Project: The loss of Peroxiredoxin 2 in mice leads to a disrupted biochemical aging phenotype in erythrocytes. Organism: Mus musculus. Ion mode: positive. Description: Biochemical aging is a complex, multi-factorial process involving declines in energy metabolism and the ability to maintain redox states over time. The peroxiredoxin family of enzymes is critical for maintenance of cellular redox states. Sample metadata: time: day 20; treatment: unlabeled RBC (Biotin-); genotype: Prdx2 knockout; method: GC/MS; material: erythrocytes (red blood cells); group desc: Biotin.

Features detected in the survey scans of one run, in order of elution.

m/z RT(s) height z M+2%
131.1 545 6.4e4 - -
133.0 545 1.1e5 - -
299.2 545 1.6e5 1 -
191.1 545 7.0e4 - -
74.1 546 9.9e4 - -
146.1 546 7.0e4 - -
281.0 547 9.6e4 - -
228.3 548 8.6e4 - -
76.2 548 8.2e4 - -
206.3 549 9.2e4 - -
96.1 549 6.9e4 - -
116.0 549 2.1e5 - -
281.1 549 9.8e4 - -
132.0 549 8.1e4 - -
231.2 550 1.4e5 - -
73.9 550 1.0e5 - -
133.1 550 9.0e4 - -
130.8 550 6.7e4 - -
141.2 550 6.6e4 - -
209.2 550 9.5e4 - -
66.1 551 6.4e4 - -
72.2 551 7.5e4 - -
281.2 552 1.1e5 - -
72.7 553 1.7e5 - -
76.5 553 6.9e4 - -
145.8 553 8.2e4 - -
206.4 554 1.7e5 - -
103.0 554 7.6e4 - -
95.9 555 8.0e4 - -
77.4 555 6.5e4 - -
280.7 556 6.4e4 - -
96.0 557 8.7e4 - -
106.2 557 7.4e4 - -
55.1 558 1.7e5 - -
103.9 558 1.2e5 - -
118.1 558 8.6e4 - -
132.2 558 8.3e4 - -
70.2 558 7.7e4 - -
70.9 558 7.6e4 - -
57.1 558 2.6e5 1 -
77.0 558 2.6e5 - -
90.1 558 2.6e5 - -
105.1 558 2.4e5 - -
77.9 558 2.3e5 - -
65.1 558 2.1e5 - -
71.2 558 1.7e5 - -
79.1 558 1.3e5 - -
103.0 558 9.9e4 - -
119.1 558 9.5e4 - -
117.0 558 9.4e4 - -
217.3 558 9.3e4 - -
56.1 558 9.2e4 - -
191.0 558 9.0e4 - -
69.0 558 7.6e4 - -
134.2 558 6.7e4 - -
148.1 558 7.3e4 - -
56.3 558 6.5e4 - -
281.6 558 6.5e4 - -
206.5 560 2.4e5 - -
276.0 561 2.2e5 - -
222.2 561 2.1e5 - -
291.5 561 2.0e5 - -
115.0 561 1.3e5 - -
189.3 561 1.3e5 - -
220.3 561 1.2e5 - -
204.9 561 1.1e5 - -
142.9 561 8.2e4 - -
290.7 561 8.2e4 - -
190.7 561 7.9e4 - -
95.2 561 7.3e4 - -
193.2 561 6.9e4 - -
261.2 561 2.8e5 - -
165.1 561 2.7e5 1 -
128.1 561 1.7e5 - -
55.0 561 1.6e5 - -
105.0 561 1.4e5 - -
161.2 561 1.4e5 - -
275.1 561 1.4e5 - -
141.0 561 1.2e5 - -
91.0 561 1.2e5 - -
203.2 561 1.2e5 - -
177.2 561 1.1e5 - -
129.2 561 1.1e5 - -
69.2 561 1.0e5 - -
119.1 561 1.0e5 - -
205.4 561 9.4e4 - -
188.8 561 8.1e4 - -
76.1 561 7.8e4 - -
204.3 561 7.5e4 - -
145.1 561 2.7e5 - -
77.0 561 1.6e5 - -
131.1 561 1.3e5 - -
149.0 561 1.1e5 - -
205.9 561 8.9e4 - -
209.1 562 7.8e4 - -
191.1 562 7.2e4 - -
96.0 563 8.1e4 - -
148.4 564 6.7e4 - -
76.7 564 7.1e4 - -
102.1 565 2.9e5 - -
100.1 565 1.2e5 - -
115.1 565 1.1e5 - -
362.3 565 1.1e5 1 -
148.0 565 1.1e5 - -
218.3 565 8.6e4 - -
231.3 565 7.9e4 - -
227.3 565 7.0e4 - -
74.1 565 2.3e5 - -
128.1 565 2.0e5 - -
230.2 565 1.6e5 - -
83.1 565 1.2e5 - -
129.6 565 1.0e5 - -
130.2 565 9.8e4 - -
114.1 565 9.5e4 - -
59.1 565 8.6e4 - -
154.2 565 8.3e4 - -
126.3 565 8.1e4 - -
219.2 565 6.5e4 - -
82.3 565 6.4e4 - -
191.0 565 9.4e4 - -
192.4 565 6.5e4 - -
280.8 566 8.3e4 - -
267.1 567 7.1e4 - -
259.6 568 1.5e5 - -
261.3 568 1.3e5 - -
129.1 568 7.7e4 - -
280.9 568 6.8e4 - -
260.3 568 3.1e5 - -
217.2 568 2.5e5 - -
74.2 568 1.4e5 - -
208.1 568 1.3e5 - -
55.1 568 1.3e5 - -
128.2 568 1.1e5 - -
244.3 568 9.4e4 - -
218.3 568 7.9e4 - -
190.9 568 6.8e4 - -
146.4 569 1.4e5 - -
299.2 571 7.4e4 - -
95.9 573 6.7e4 - -
71.8 574 2.2e5 - -
304.3 574 1.8e5 1 -
217.1 574 1.4e5 - -
419.3 574 7.2e4 - -
213.3 574 7.1e4 - -
210.1 574 6.9e4 - -
188.1 574 3.2e5 - -
133.0 574 3.2e5 1 17
139.1 574 2.5e5 - -
131.1 574 2.4e5 - -
345.3 574 2.4e5 1 12
344.2 574 2.2e5 - -
113.1 574 2.1e5 - -
301.1 574 2.0e5 1 19
202.0 574 1.9e5 - -
130.3 574 1.9e5 - -
100.0 574 1.8e5 - -
200.3 574 1.8e5 - -
215.4 574 1.5e5 - -
329.2 574 1.5e5 1 -
316.3 574 1.4e5 - -
129.1 574 1.4e5 - -
225.3 574 1.3e5 - -
190.1 574 1.3e5 - -
230.1 574 1.2e5 - -
214.3 574 1.2e5 - -
172.1 574 1.2e5 - -
189.2 574 1.1e5 - -
212.3 574 1.1e5 - -
191.1 574 1.1e5 - -
140.2 574 9.0e4 - -
154.3 574 8.4e4 - -
71.2 574 8.3e4 - -
117.2 574 8.2e4 - -
143.9 574 7.6e4 - -
260.3 574 7.6e4 1 -
219.3 574 7.5e4 - -
114.9 574 7.3e4 - -
211.2 574 2.6e5 - -
59.1 574 1.8e5 - -
132.2 574 1.8e5 - -
157.1 574 1.5e5 - -
100.2 574 1.2e5 - -
114.1 574 1.1e5 - -
101.1 574 1.0e5 - -
112.2 574 9.5e4 - -
291.2 574 8.4e4 - -
58.1 574 8.3e4 - -
201.1 574 7.7e4 - -
125.3 574 6.8e4 - -
146.8 575 2.1e5 - -
209.2 575 9.0e4 - -
96.2 576 7.1e4 - -
75.4 576 7.7e4 - -
131.1 576 6.7e4 - -
133.3 576 6.5e4 - -
96.1 577 7.1e4 - -
206.6 577 1.9e5 - -
59.1 578 7.3e4 - -
209.2 579 9.7e4 - -
206.3 579 9.9e4 - -
133.3 581 7.9e4 - -
142.7 583 2.8e5 - -
286.2 583 2.6e5 1 -
114.9 583 2.6e5 - -
185.2 583 2.4e5 - -
127.1 583 1.8e5 - -
101.2 583 1.7e5 - -
257.3 583 1.6e5 - -
60.1 583 1.5e5 - -
90.9 583 1.3e5 - -
200.4 583 1.2e5 - -
135.2 583 1.1e5 - -
86.1 583 1.1e5 - -
186.0 583 9.2e4 - -
141.3 583 8.7e4 - -
156.7 583 8.0e4 - -
215.0 583 7.6e4 - -
113.2 583 7.3e4 - -
140.2 583 7.3e4 - -
242.0 583 6.8e4 - -
139.3 583 6.6e4 - -
170.3 583 6.5e4 - -
99.1 583 2.6e5 - -
159.1 583 2.5e5 - -
84.1 583 2.4e5 - -
96.2 583 2.3e5 - -
53.1 583 2.3e5 - -
105.0 583 2.1e5 1 15
111.1 583 2.0e5 - -
171.2 583 2.0e5 - -
268.1 583 1.9e5 - -
85.1 583 1.9e5 - -
109.1 583 1.8e5 - -
89.1 583 1.7e5 - -
112.1 583 1.6e5 - -
226.6 583 1.6e5 - -
68.1 583 1.5e5 - -
199.3 583 1.3e5 - -
142.2 583 1.3e5 - -
157.2 583 1.3e5 - -
213.2 583 1.3e5 - -
82.2 583 1.2e5 - -
79.0 583 1.1e5 - -
87.1 583 1.0e5 - -
241.1 583 1.0e5 - -
215.4 583 8.8e4 - -
153.2 583 7.1e4 - -
80.1 583 7.1e4 - -
154.3 583 6.7e4 - -
125.2 583 6.6e4 - -
269.3 583 2.8e5 - -
88.2 583 1.1e5 - -
113.8 583 1.0e5 - -
93.1 583 9.5e4 - -
186.5 583 9.1e4 - -
206.0 583 8.8e4 - -
149.2 583 8.6e4 - -
160.2 583 6.5e4 - -
191.1 584 7.2e4 - -
280.7 584 6.5e4 - -
387.2 584 7.5e4 1 -
211.2 584 1.9e5 1 -
103.1 584 1.7e5 - -
315.0 584 1.5e5 1 -
101.1 584 1.3e5 - -
218.3 584 1.1e5 - -
298.6 585 1.8e5 - -
256.2 585 6.5e4 - -
59.2 585 9.2e4 - -
341.3 585 7.2e4 1 -
95.9 585 6.4e4 - -
206.5 586 1.5e5 - -
217.2 588 7.4e4 - -
281.1 588 9.6e4 - -
221.2 588 7.7e4 - -
209.2 589 9.0e4 - -
269.3 590 1.3e5 1 -
165.2 590 9.8e4 - -
195.1 590 6.4e4 - -
331.1 590 2.4e5 - -
148.1 590 1.0e5 - -
74.2 590 2.3e5 - -
346.9 590 1.0e5 - -
145.4 590 9.9e4 - -
76.2 590 9.0e4 - -
192.2 590 7.6e4 - -
56.1 590 7.2e4 - -
128.0 590 2.4e5 - -
154.2 590 1.8e5 - -
131.1 590 1.7e5 - -
126.0 590 1.5e5 - -
149.1 590 1.3e5 - -
133.1 590 1.2e5 - -
218.2 590 1.1e5 - -
229.2 590 9.4e4 - -
301.1 590 9.1e4 - -
116.2 590 7.6e4 - -
227.2 590 7.4e4 - -
129.1 590 7.4e4 - -
206.2 590 7.2e4 - -
139.1 590 7.0e4 - -
72.2 591 2.4e5 - -
245.3 591 2.1e5 1 18
59.2 591 8.4e4 - -
132.2 591 7.5e4 - -
217.3 591 7.2e4 - -
69.0 591 7.1e4 - -
114.1 591 6.9e4 - -
244.3 591 6.9e4 - -
299.3 591 1.6e5 - -
216.8 591 7.5e4 - -
211.2 591 7.3e4 - -
299.2 594 1.3e5 1 -
193.1 594 7.1e4 - -
146.7 595 1.6e5 - -
133.1 595 9.6e4 - -
72.2 595 6.5e4 - -
208.3 597 1.1e5 - -
74.1 598 1.4e5 - -
312.2 598 1.3e5 1 -
74.5 599 1.2e5 - -
221.1 599 8.0e4 - -
76.1 599 6.8e4 - -
295.3 599 6.7e4 - -
237.2 599 9.3e4 - -
205.6 599 6.4e4 - -
281.3 601 1.3e5 - -
208.1 601 1.7e5 - -
281.0 601 1.1e5 - -
77.0 601 2.4e5 - -
327.9 601 1.7e5 - -
459.2 601 1.5e5 1 -
115.1 601 1.4e5 - -
285.2 601 9.3e4 1 -
193.0 601 9.2e4 - -
284.3 601 8.4e4 - -
93.1 601 7.3e4 - -
145.1 602 2.6e5 - -
298.1 602 2.2e5 - -
99.0 602 2.1e5 - -
212.1 602 1.8e5 - -
209.2 602 1.6e5 - -
116.2 602 1.6e5 - -
134.1 602 1.4e5 - -
196.2 602 1.3e5 - -
341.1 602 1.3e5 - -
222.6 602 1.3e5 - -
195.1 602 1.1e5 - -
127.9 602 1.1e5 - -
60.2 602 1.1e5 - -
84.1 602 1.0e5 - -
189.1 602 1.0e5 - -
330.2 602 9.4e4 - -
96.2 602 9.1e4 - -
92.6 602 8.2e4 - -
165.1 602 8.0e4 - -
162.3 602 7.7e4 - -
326.8 602 7.6e4 - -
192.2 602 7.5e4 - -
313.0 602 7.3e4 - -
390.3 602 7.3e4 - -
329.6 602 7.2e4 - -
172.2 602 7.0e4 - -
56.1 602 6.8e4 - -
69.0 602 6.7e4 - -
150.1 602 6.6e4 - -
89.1 602 3.2e5 - -
58.1 602 3.1e5 - -
127.0 602 3.1e5 1 20
215.2 602 3.0e5 - -
203.2 602 2.7e5 - -
102.1 602 2.7e5 - -
117.1 602 2.6e5 - -
223.2 602 2.4e5 - -
57.1 602 2.1e5 - -
86.1 602 2.0e5 - -
191.2 602 2.0e5 - -
163.1 602 2.0e5 - -
328.4 602 1.9e5 - -
210.1 602 1.8e5 - -
91.1 602 1.8e5 - -
175.1 602 1.7e5 - -
213.2 602 1.7e5 - -
160.1 602 1.7e5 - -
90.1 602 1.6e5 - -
55.1 602 1.5e5 - -
190.2 602 1.4e5 - -
214.2 602 1.3e5 - -
143.1 602 1.3e5 - -
174.2 602 1.3e5 - -
114.7 602 1.3e5 - -
144.1 602 1.3e5 - -
238.2 602 1.2e5 - -
61.1 602 1.2e5 - -
176.1 602 1.2e5 - -
222.1 602 1.2e5 - -
63.1 602 1.2e5 - -
204.2 602 1.2e5 - -
119.1 602 1.2e5 - -
98.4 602 1.1e5 - -
